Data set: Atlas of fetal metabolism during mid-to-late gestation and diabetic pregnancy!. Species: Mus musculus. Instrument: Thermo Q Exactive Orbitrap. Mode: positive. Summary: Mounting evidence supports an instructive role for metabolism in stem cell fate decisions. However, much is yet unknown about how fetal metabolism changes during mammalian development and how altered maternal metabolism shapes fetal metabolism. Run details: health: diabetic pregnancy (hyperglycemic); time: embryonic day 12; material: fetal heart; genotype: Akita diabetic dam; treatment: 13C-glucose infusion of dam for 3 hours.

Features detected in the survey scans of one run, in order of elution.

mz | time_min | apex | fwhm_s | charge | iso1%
272.0905 | 7.25 | 5.7e4 | 19 | - | -
90.0464 | 7.30 | 1.5e5 | 12 | - | -
126.0391 | 7.30 | 1.3e5 | 25 | - | -
110.0714 | 7.30 | 1.3e5 | 28 | - | -
258.0463 | 7.30 | 1.3e5 | 15 | - | -
132.1975 | 7.30 | 1.2e5 | 18 | - | -
91.0524 | 7.30 | 7.6e4 | 25 | - | -
87.0790 | 7.30 | 6.8e4 | 24 | - | -
84.0448 | 7.35 | 2.2e5 | 15 | - | -
90.0581 | 7.35 | 9.1e4 | 16 | - | -
278.0995 | 7.35 | 6.1e4 | 27 | - | -
102.1280 | 7.35 | 5.1e4 | 22 | - | -
207.1588 | 7.35 | 4.9e4 | 75 | - | -
189.1131 | 7.35 | 4.4e4 | 43 | - | -
237.0369 | 7.35 | 4.1e4 | 18 | - | -
115.0502 | 7.35 | 2.9e4 | 24 | - | -
485.0703 | 7.41 | 1.9e5 | 18 | - | -
272.0789 | 7.41 | 1.9e5 | 31 | - | -
129.0658 | 7.41 | 1.6e5 | 25 | - | -
789.1287 | 7.41 | 1.4e5 | 22 | 1 | 25
610.0845 | 7.41 | 1.4e5 | 18 | - | -
182.1902 | 7.41 | 1.1e5 | 59 | - | -
735.0977 | 7.41 | 1.1e5 | 16 | - | -
136.0613 | 7.41 | 8.9e4 | 31 | - | -
72.0557 | 7.41 | 8.7e4 | 21 | - | -
130.0330 | 7.41 | 6.8e4 | 24 | - | -
405.2083 | 7.41 | 6.3e4 | 22 | - | -
360.0555 | 7.41 | 6.2e4 | 18 | - | -
598.0979 | 7.41 | 5.2e4 | 15 | - | -
110.0144 | 7.41 | 4.8e4 | 18 | - | -
75.0314 | 7.41 | 2.2e4 | 15 | - | -
132.0893 | 7.46 | 2.1e5 | 31 | - | -
147.0878 | 7.46 | 1.8e5 | 22 | - | -
559.1570 | 7.46 | 1.5e5 | 28 | 1 | 24
147.0614 | 7.46 | 1.3e5 | 22 | - | -
147.0501 | 7.46 | 1.1e5 | 24 | - | -
189.1230 | 7.46 | 8.9e4 | 22 | - | -
73.7900 | 7.46 | 8.6e4 | 22 | - | -
914.1419 | 7.46 | 8.0e4 | 15 | - | -
186.1058 | 7.46 | 7.1e4 | 25 | - | -
118.1227 | 7.46 | 6.8e4 | 22 | - | -
217.1291 | 7.46 | 6.7e4 | 25 | - | -
542.0672 | 7.46 | 5.2e4 | 12 | - | -
190.0498 | 7.46 | 3.4e4 | 19 | - | -
101.0712 | 7.51 | 1.8e5 | 25 | - | -
171.0762 | 7.51 | 1.4e5 | 31 | - | -
123.0554 | 7.51 | 1.4e5 | 34 | - | -
92.0169 | 7.51 | 1.1e5 | 25 | - | -
268.1020 | 7.51 | 1.0e5 | 28 | - | -
238.0917 | 7.51 | 9.9e4 | 28 | - | -
212.1760 | 7.51 | 6.7e4 | 53 | - | -
469.0747 | 7.51 | 5.3e4 | 12 | - | -
413.0886 | 7.51 | 5.1e4 | 19 | - | -
110.0402 | 7.51 | 4.8e4 | 19 | - | -
173.0917 | 7.51 | 4.3e4 | 18 | - | -
87.0557 | 7.51 | 3.8e4 | 25 | - | -
321.1141 | 7.56 | 2.3e5 | 22 | - | -
147.0277 | 7.56 | 2.1e5 | 25 | - | -
147.0526 | 7.56 | 1.8e5 | 22 | - | -
212.1308 | 7.56 | 1.1e5 | 19 | - | -
323.1444 | 7.56 | 6.7e4 | 22 | - | -
367.1493 | 7.56 | 5.3e4 | 15 | - | -
156.0981 | 7.56 | 5.0e4 | 22 | - | -
274.1221 | 7.56 | 3.5e4 | 12 | - | -
245.1129 | 7.56 | 3.3e4 | 25 | - | -
244.1652 | 7.56 | 3.2e4 | 19 | - | -
616.1739 | 7.56 | 2.6e4 | 15 | - | -
299.3047 | 7.56 | 2.5e4 | 21 | - | -
149.0230 | 7.61 | 2.1e5 | 31 | - | -
147.1019 | 7.61 | 1.2e5 | 22 | - | -
397.0935 | 7.61 | 1.2e5 | 18 | - | -
220.0812 | 7.61 | 1.1e5 | 22 | - | -
155.0424 | 7.61 | 1.1e5 | 18 | - | -
434.1428 | 7.61 | 7.0e4 | 12 | - | -
324.1492 | 7.61 | 6.1e4 | 28 | - | -
272.1712 | 7.61 | 5.8e4 | 18 | - | -
201.1230 | 7.61 | 5.0e4 | 18 | - | -
281.2660 | 7.61 | 4.5e4 | 28 | - | -
212.0537 | 7.61 | 4.4e4 | 25 | - | -
85.0482 | 7.61 | 3.0e4 | 44 | - | -
318.1290 | 7.66 | 1.5e5 | 92 | - | -
270.0636 | 7.66 | 9.5e4 | 34 | - | -
219.0971 | 7.66 | 7.4e4 | 12 | - | -
167.0335 | 7.66 | 7.1e4 | 15 | - | -
295.1130 | 7.66 | 6.5e4 | 22 | - | -
157.0738 | 7.66 | 5.5e4 | 25 | - | -
316.1608 | 7.66 | 3.9e4 | 21 | - | -
212.1380 | 7.66 | 3.6e4 | 12 | - | -
158.1173 | 7.66 | 3.2e4 | 18 | - | -
231.1336 | 7.66 | 3.2e4 | 12 | - | -
160.1080 | 7.66 | 3.1e4 | 15 | - | -
112.0507 | 7.66 | 3.0e4 | 12 | - | -
172.1522 | 7.66 | 2.2e4 | 18 | - | -
293.0918 | 7.72 | 1.6e5 | 18 | - | -
531.1353 | 7.72 | 1.1e5 | 22 | - | -
301.1421 | 7.72 | 1.1e5 | 19 | - | -
266.1230 | 7.72 | 8.3e4 | 18 | - | -
273.0744 | 7.72 | 7.2e4 | 15 | - | -
331.0690 | 7.72 | 6.6e4 | 35 | - | -
330.1392 | 7.72 | 4.7e4 | 68 | - | -
153.0327 | 7.72 | 4.0e4 | 12 | - | -
156.0540 | 7.72 | 3.9e4 | 25 | - | -
174.0870 | 7.72 | 3.8e4 | 15 | - | -
315.1424 | 7.72 | 3.6e4 | 12 | - | -
76.0397 | 7.77 | 2.2e5 | 15 | - | -
291.0842 | 7.77 | 2.2e5 | 31 | 1 | 27
184.0901 | 7.77 | 2.0e5 | 12 | - | -
124.9993 | 7.77 | 1.7e5 | 12 | - | -
265.0231 | 7.77 | 1.4e5 | 25 | - | -
310.0559 | 7.77 | 1.2e5 | 25 | 1 | 33
98.9834 | 7.77 | 1.1e5 | 15 | - | -
361.1822 | 7.77 | 1.0e5 | 15 | - | -
437.1340 | 7.77 | 9.7e4 | 18 | - | -
441.1473 | 7.77 | 6.9e4 | 18 | - | -
305.1006 | 7.77 | 6.8e4 | 50 | - | -
86.0605 | 7.77 | 6.7e4 | 37 | - | -
309.0870 | 7.77 | 6.7e4 | 28 | - | -
657.2730 | 7.77 | 6.6e4 | 19 | - | -
438.1366 | 7.77 | 6.0e4 | 12 | - | -
361.1538 | 7.77 | 5.2e4 | 54 | - | -
296.0900 | 7.77 | 3.0e4 | 18 | - | -
161.1280 | 7.77 | 2.8e4 | 12 | - | -
148.0117 | 7.82 | 1.5e5 | 28 | - | -
105.0742 | 7.82 | 7.5e4 | 34 | - | -
474.1500 | 7.82 | 5.5e4 | 19 | - | -
233.0764 | 7.82 | 4.9e4 | 15 | - | -
103.0586 | 7.82 | 4.4e4 | 28 | - | -
352.1006 | 7.82 | 4.2e4 | 18 | - | -
80.9732 | 7.82 | 3.8e4 | 12 | - | -
146.1173 | 7.82 | 3.0e4 | 28 | - | -
71.0727 | 7.82 | 2.4e4 | 18 | - | -
493.1217 | 7.87 | 2.1e5 | 25 | 1 | 32
629.2518 | 7.87 | 1.9e5 | 22 | - | -
148.0394 | 7.87 | 1.8e5 | 35 | - | -
148.0541 | 7.87 | 1.8e5 | 28 | - | -
477.1602 | 7.87 | 1.3e5 | 22 | - | -
175.0711 | 7.87 | 1.2e5 | 25 | - | -
148.0652 | 7.87 | 1.1e5 | 28 | - | -
185.0475 | 7.87 | 8.2e4 | 32 | - | -
148.0681 | 7.87 | 7.1e4 | 25 | - | -
499.1422 | 7.87 | 5.6e4 | 25 | - | -
320.2177 | 7.87 | 5.5e4 | 22 | - | -
238.0446 | 7.87 | 5.4e4 | 28 | - | -
422.2042 | 7.87 | 4.5e4 | 32 | - | -
149.0153 | 7.87 | 4.1e4 | 25 | - | -
87.0445 | 7.87 | 3.7e4 | 25 | - | -
237.1958 | 7.87 | 3.6e4 | 184 | - | -
156.1021 | 7.87 | 2.5e4 | 63 | - | -
102.0553 | 7.92 | 2.3e5 | 31 | - | -
339.1419 | 7.92 | 1.6e5 | 28 | - | -
654.2049 | 7.92 | 9.0e4 | 16 | - | -
86.0962 | 7.92 | 8.5e4 | 22 | - | -
203.0738 | 7.92 | 6.9e4 | 25 | - | -
339.1073 | 7.92 | 6.9e4 | 19 | - | -
207.0583 | 7.92 | 6.7e4 | 35 | - | -
421.1107 | 7.92 | 6.4e4 | 25 | - | -
377.1498 | 7.92 | 5.7e4 | 25 | - | -
104.1065 | 7.92 | 4.6e4 | 19 | - | -
154.0442 | 7.92 | 4.1e4 | 602 | - | -
117.0660 | 7.92 | 3.6e4 | 35 | - | -
331.1256 | 7.92 | 3.5e4 | 22 | - | -
98.9838 | 7.97 | 2.1e5 | 19 | - | -
136.0510 | 7.97 | 1.9e5 | 13 | - | -
550.2044 | 7.97 | 1.6e5 | 16 | - | -
367.2149 | 7.97 | 1.5e5 | 19 | - | -
578.2256 | 7.97 | 1.3e5 | 16 | - | -
367.0565 | 7.97 | 9.4e4 | 22 | - | -
378.1229 | 7.97 | 7.8e4 | 13 | - | -
148.0522 | 7.97 | 7.8e4 | 25 | - | -
91.7838 | 7.97 | 6.1e4 | 16 | - | -
148.0491 | 7.97 | 6.1e4 | 25 | - | -
148.0702 | 7.97 | 4.7e4 | 25 | - | -
367.0936 | 7.97 | 4.6e4 | 16 | - | -
391.2836 | 7.97 | 3.9e4 | 79 | - | -
297.5877 | 8.03 | 2.0e5 | 19 | - | -
184.2720 | 8.03 | 1.5e5 | 22 | - | -
318.0470 | 8.03 | 9.4e4 | 19 | - | -
148.0356 | 8.03 | 7.5e4 | 28 | - | -
203.1139 | 8.03 | 6.2e4 | 19 | - | -
175.1078 | 8.03 | 6.0e4 | 23 | - | -
201.1597 | 8.03 | 4.8e4 | 41 | - | -
264.0471 | 8.03 | 4.1e4 | 44 | - | -
83.0608 | 8.03 | 3.6e4 | 60 | - | -
330.1692 | 8.03 | 3.3e4 | 102 | - | -
222.0287 | 8.08 | 1.7e5 | 28 | - | -
351.1093 | 8.08 | 1.6e5 | 16 | - | -
359.1678 | 8.08 | 1.4e5 | 19 | - | -
184.1107 | 8.08 | 1.1e5 | 32 | - | -
336.1394 | 8.08 | 1.0e5 | 19 | - | -
417.1421 | 8.08 | 7.0e4 | 25 | - | -
164.0914 | 8.08 | 4.2e4 | 13 | - | -
166.1072 | 8.08 | 3.8e4 | 80 | - | -
387.1904 | 8.08 | 3.3e4 | 19 | - | -
311.5985 | 8.08 | 3.2e4 | 13 | - | -
428.1782 | 8.13 | 1.8e5 | 19 | 1 | 23
381.1026 | 8.13 | 1.3e5 | 16 | - | -
339.0923 | 8.13 | 1.1e5 | 16 | - | -
190.0257 | 8.13 | 6.3e4 | 13 | - | -
373.0910 | 8.13 | 5.8e4 | 13 | - | -
384.1143 | 8.13 | 5.1e4 | 19 | - | -
